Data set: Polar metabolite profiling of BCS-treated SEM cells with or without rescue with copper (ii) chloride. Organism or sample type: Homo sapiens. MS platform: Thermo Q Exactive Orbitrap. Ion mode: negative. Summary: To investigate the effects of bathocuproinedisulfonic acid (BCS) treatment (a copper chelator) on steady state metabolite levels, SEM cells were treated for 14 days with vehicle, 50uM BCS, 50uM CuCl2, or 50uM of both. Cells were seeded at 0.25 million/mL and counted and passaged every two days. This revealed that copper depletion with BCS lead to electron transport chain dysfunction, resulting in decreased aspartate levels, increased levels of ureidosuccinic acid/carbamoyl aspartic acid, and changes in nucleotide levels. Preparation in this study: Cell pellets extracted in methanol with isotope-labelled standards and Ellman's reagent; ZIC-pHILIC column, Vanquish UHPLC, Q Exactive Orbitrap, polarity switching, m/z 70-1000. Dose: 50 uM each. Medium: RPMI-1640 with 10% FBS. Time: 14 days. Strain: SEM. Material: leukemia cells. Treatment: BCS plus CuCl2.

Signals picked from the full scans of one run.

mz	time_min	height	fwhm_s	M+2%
528.273	1.98	5.1e5	9	-
240.034	1.98	2.5e5	8	-
270.143	1.98	1.2e5	4	-
258.008	1.98	1.2e6	7	-
639.902	1.98	7.8e5	11	-
860.617	1.98	6.1e5	12	-
211.134	1.98	3.2e5	15	-
313.239	1.98	3.0e5	12	-
213.150	1.98	2.4e5	12	-
279.160	1.98	2.2e5	9	-
515.991	1.98	2.2e5	9	-
353.234	1.98	2.0e5	12	-
169.123	1.98	1.9e5	19	-
351.182	1.98	1.8e5	12	-
187.134	1.98	1.7e5	9	-
181.992	1.98	1.7e5	25	-
255.160	1.98	1.3e5	12	-
523.197	1.98	1.3e5	9	-
466.001	1.98	1.1e5	7	-
257.981	2.00	7.4e5	6	-
335.187	2.00	2.9e5	13	-
499.099	2.00	2.3e5	10	-
551.192	2.00	2.0e5	8	-
575.996	2.00	1.6e5	7	-
239.165	2.00	1.2e5	8	-
763.567	2.01	1.6e6	16	-
332.984	2.01	7.0e5	8	-
249.150	2.01	5.3e5	17	-
770.060	2.01	4.1e5	6	-
123.015	2.01	3.9e5	9	-
267.160	2.01	2.6e5	12	-
768.560	2.01	2.4e5	21	-
776.565	2.01	2.3e5	22	-
281.139	2.01	2.3e5	12	-
765.574	2.01	2.1e5	12	-
363.081	2.01	1.8e5	9	-
334.981	2.01	1.7e5	6	-
283.155	2.01	1.6e5	15	-
381.192	2.01	1.6e5	9	-
351.989	2.01	1.5e5	7	-
